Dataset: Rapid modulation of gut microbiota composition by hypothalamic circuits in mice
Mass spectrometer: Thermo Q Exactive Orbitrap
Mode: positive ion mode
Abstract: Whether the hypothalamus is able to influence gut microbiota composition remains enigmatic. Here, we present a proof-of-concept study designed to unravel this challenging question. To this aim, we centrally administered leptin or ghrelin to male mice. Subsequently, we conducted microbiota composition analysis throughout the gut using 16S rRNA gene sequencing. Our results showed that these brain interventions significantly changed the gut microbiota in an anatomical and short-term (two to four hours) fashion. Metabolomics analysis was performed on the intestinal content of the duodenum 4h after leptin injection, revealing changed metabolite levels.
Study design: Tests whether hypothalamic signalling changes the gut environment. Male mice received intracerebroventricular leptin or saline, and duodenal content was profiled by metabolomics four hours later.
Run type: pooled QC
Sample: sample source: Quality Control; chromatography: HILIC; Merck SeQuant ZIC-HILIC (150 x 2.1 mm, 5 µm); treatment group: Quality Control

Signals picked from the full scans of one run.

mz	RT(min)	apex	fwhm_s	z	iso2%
186.0873	16.71	5.2e4	42	-	-
199.1077	16.71	4.9e4	42	-	-
181.0971	16.71	4.8e4	109	-	-
138.0429	16.71	4.1e4	54	-	-
195.1129	16.71	4.0e4	48	-	-
154.9901	16.71	3.4e4	23	-	-
317.2179	16.77	3.6e5	16	-	-
114.0997	16.77	1.5e5	29	-	-
249.0956	16.77	8.6e4	29	-	-
127.0502	16.77	5.0e4	39	-	-
114.0342	16.82	1.6e5	32	-	-
83.0812	16.82	1.3e5	36	-	-
285.1188	16.82	7.6e4	19	-	-
292.2015	16.82	4.8e4	19	-	-
483.2916	16.82	4.3e4	13	-	-
100.0757	16.87	2.0e6	45	-	-
214.6469	16.87	1.3e6	16	2	-
570.3242	16.87	1.2e6	19	1	-
123.0552	16.87	9.5e5	19	-	-
347.2285	16.87	2.8e5	16	-	-
333.2127	16.87	2.8e5	13	-	-
294.2175	16.87	2.5e5	13	-	-
373.2190	16.87	1.5e5	16	-	-
285.6656	16.87	1.5e5	10	-	-
110.0599	16.87	1.0e5	58	-	-
186.1236	16.87	1.0e5	23	-	-
592.3060	16.87	7.4e4	13	-	-
209.1031	16.87	7.3e4	22	-	-
86.0236	16.87	6.3e4	132	-	-
420.3101	16.87	4.4e4	22	-	-
68.0496	16.87	3.9e4	257	-	-
272.1714	16.93	8.0e5	13	-	-
242.6417	16.93	6.9e5	13	2	-
129.1022	16.93	5.6e5	19	-	-
137.1035	16.93	4.8e5	13	-	-
343.2083	16.93	4.7e5	16	-	-
148.1099	16.93	4.7e5	13	-	-
260.1714	16.93	4.0e5	13	-	-
146.1652	16.93	3.5e5	16	-	-
169.0944	16.93	3.3e5	16	-	-
187.1804	16.93	3.3e5	13	-	-
216.2069	16.93	2.5e5	13	-	-
191.0766	16.93	2.4e5	16	-	-
386.2395	16.93	1.4e5	13	-	-
247.0373	16.93	1.4e5	16	-	-
342.1768	16.93	1.1e5	13	-	-
288.6659	16.93	9.4e4	23	-	-
171.1127	16.93	8.4e4	42	-	-
172.1080	16.93	7.7e4	68	-	-
117.0657	16.93	6.7e4	138	-	-
288.2278	16.93	5.7e4	26	-	-
212.1029	16.93	5.5e4	302	-	-
183.1127	16.93	5.2e4	55	-	-
162.1124	16.98	1.2e6	13	-	-
136.0482	16.98	9.9e5	45	1	7
84.0808	16.98	7.7e5	65	-	-
232.1654	16.98	5.4e5	13	-	-
258.1098	16.98	3.7e5	16	-	-
152.0221	16.98	2.8e5	16	-	-
160.1332	16.98	2.6e5	13	-	-
173.1285	16.98	2.4e5	16	-	-
81.9879	16.98	2.0e5	16	-	-
462.2667	16.98	1.3e5	13	-	-
438.2343	16.98	8.2e4	13	-	-
228.1705	16.98	5.8e4	103	-	-
179.1178	16.98	5.7e4	58	-	-
166.0724	16.98	4.5e4	263	-	-
369.2493	17.03	6.5e5	20	1	-
118.0662	17.03	3.4e5	16	-	-
112.0589	17.03	7.4e4	45	-	-
122.0271	17.03	5.9e4	164	-	-
399.1438	17.03	5.8e4	20	-	-
137.1073	17.03	5.1e4	55	-	-
172.0967	17.03	4.5e4	19	-	-
432.2798	17.03	4.4e4	170	-	-
185.1284	17.09	1.7e6	20	2	-
246.1810	17.09	1.5e6	20	1	-
361.2188	17.09	8.5e4	13	-	-
506.3012	17.09	6.6e4	13	-	-
205.1546	17.14	4.2e5	16	-	-
123.5942	17.14	3.4e5	16	-	-
241.1293	17.14	2.2e5	16	-	-
147.0845	17.14	3.5e4	36	-	-
257.1241	17.20	1.2e6	13	-	-
329.1926	17.20	3.1e5	16	-	-
475.2412	17.20	2.3e5	13	-	-
430.2657	17.20	8.3e4	13	-	-
132.1071	17.20	7.8e4	23	-	-
92.0592	17.20	5.1e4	61	-	-
150.1277	17.20	4.3e4	29	-	-
124.0428	17.20	3.9e4	23	-	-
372.2892	17.20	3.5e4	20	-	-
90.0943	17.25	6.6e4	77	-	-
142.0264	17.25	5.1e4	170	-	-
598.3545	17.25	4.3e4	16	-	-
157.0606	17.25	3.4e4	23	-	-
74.0601	17.30	1.8e6	45	-	-
260.1966	17.30	6.2e5	13	-	-
345.2129	17.30	2.1e5	19	-	-
244.1653	17.30	1.9e5	16	-	-
187.1441	17.30	1.1e5	19	-	-
246.1558	17.30	9.2e4	13	-	-
473.2709	17.30	6.9e4	13	-	-
85.0761	17.30	5.7e4	250	-	-
226.1548	17.30	4.6e4	80	-	-
326.3050	17.30	4.2e4	23	-	-
663.5742	17.30	3.7e4	48	-	-
100.0757	17.36	2.0e6	16	-	-
123.0553	17.36	1.0e6	26	-	-
115.0865	17.36	6.7e5	58	1	-
317.1928	17.36	6.2e5	13	-	-
70.0653	17.36	2.2e5	148	-	-
315.2024	17.36	1.9e5	19	-	-
269.1070	17.36	1.1e5	26	-	-
228.1283	17.36	8.9e4	148	-	-
134.0447	17.36	5.5e4	263	-	-
168.1131	17.36	4.6e4	39	-	-
103.9553	17.36	3.9e4	58	-	-
194.0482	17.36	3.7e4	26	-	-
127.0615	17.36	3.4e4	55	-	-
157.1335	17.36	3.3e4	26	-	-
144.9821	17.41	1.1e6	170	-	-
114.0624	17.41	4.9e5	109	-	-
338.1818	17.41	4.6e5	16	-	-
359.2033	17.41	1.1e5	13	-	-
262.1757	17.41	1.0e5	16	-	-
333.2127	17.41	9.5e4	13	-	-
346.2077	17.41	6.0e4	19	-	-
138.0429	17.41	4.5e4	135	-	-
83.0521	17.41	4.2e4	26	-	-
148.0869	17.41	3.7e4	19	-	-
72.0445	17.41	3.4e4	84	-	-
113.1074	17.41	3.4e4	26	-	-
428.7844	17.47	1.1e5	13	-	-
390.2340	17.52	7.3e4	13	-	-
298.1506	17.52	5.8e4	22	-	-
244.1290	17.52	5.5e4	13	-	-
310.1758	17.57	1.5e5	13	-	-
288.2278	17.63	6.6e5	16	-	-
243.1085	17.63	5.6e5	23	1	-
284.1350	17.63	4.8e5	16	-	-
306.1169	17.63	8.3e4	13	-	-
331.2828	17.63	4.5e4	160	-	-
195.1129	17.63	3.8e4	45	-	-
270.1194	17.68	4.7e5	16	1	-
144.6177	17.68	2.0e5	16	-	-
260.1715	17.68	1.8e5	13	-	-
213.6391	17.68	1.5e5	16	-	-
301.1869	17.68	9.7e4	13	-	-
292.1012	17.68	8.7e4	16	-	-
213.0981	17.73	1.9e6	16	1	-
235.0800	17.73	1.3e5	16	-	-
227.1387	17.73	4.9e4	23	-	-
292.2267	17.73	4.6e4	32	-	-
186.0761	17.73	4.2e4	68	-	-
87.0441	17.73	3.6e4	68	-	-
174.1277	17.73	3.6e4	26	-	-
132.1131	17.73	3.4e4	16	-	-
210.1236	17.73	3.4e4	119	-	-
123.0553	17.79	9.7e5	32	-	-
289.1867	17.79	3.6e5	16	-	-
83.0406	17.79	1.2e5	26	-	-
265.0905	17.79	9.1e4	23	-	-
278.1278	17.79	6.7e4	32	-	-
180.0873	17.79	4.9e4	157	-	-
331.1973	17.84	1.5e5	16	-	-
114.0996	17.84	1.4e5	48	-	-
114.0343	17.84	1.3e5	35	-	-
333.1876	17.84	1.0e5	16	-	-
138.1025	17.84	6.0e4	26	-	-
284.1714	17.84	5.6e4	71	-	-
246.1559	17.90	1.8e6	16	1	-
157.1085	17.90	3.4e4	35	-	-
128.0706	17.95	8.0e5	77	1	-
167.1179	17.95	1.8e5	22	-	-
513.3087	17.95	9.4e4	13	-	-
217.1546	17.95	7.5e4	35	-	-
190.1074	17.95	6.6e4	87	-	-
210.1125	17.95	6.3e4	48	-	-
426.3209	17.95	5.5e4	61	-	-
264.1202	17.95	5.1e4	35	-	-
192.0767	17.95	4.8e4	42	-	-
243.1701	17.95	4.2e4	13	-	-
130.0611	17.95	4.1e4	180	-	-
93.0651	17.95	3.6e4	26	-	-
302.2435	18.00	2.8e5	16	-	-
110.0599	18.00	9.6e4	58	-	-
152.1242	18.00	4.0e4	13	-	-
156.0655	18.00	3.5e4	42	-	-
319.1973	18.05	1.7e5	16	-	-
287.2437	18.05	1.1e5	10	-	-
365.2392	18.05	8.4e4	16	-	-
317.1927	18.05	8.1e4	13	-	-
345.0776	18.05	5.9e4	54	-	-
349.2079	18.11	4.6e5	13	-	-
275.1711	18.11	1.5e5	16	-	-
298.1483	18.11	1.2e5	13	-	-
208.9182	18.11	3.7e4	35	-	-
183.0844	18.11	3.4e4	22	-	-
170.1651	18.16	8.5e5	13	1	-
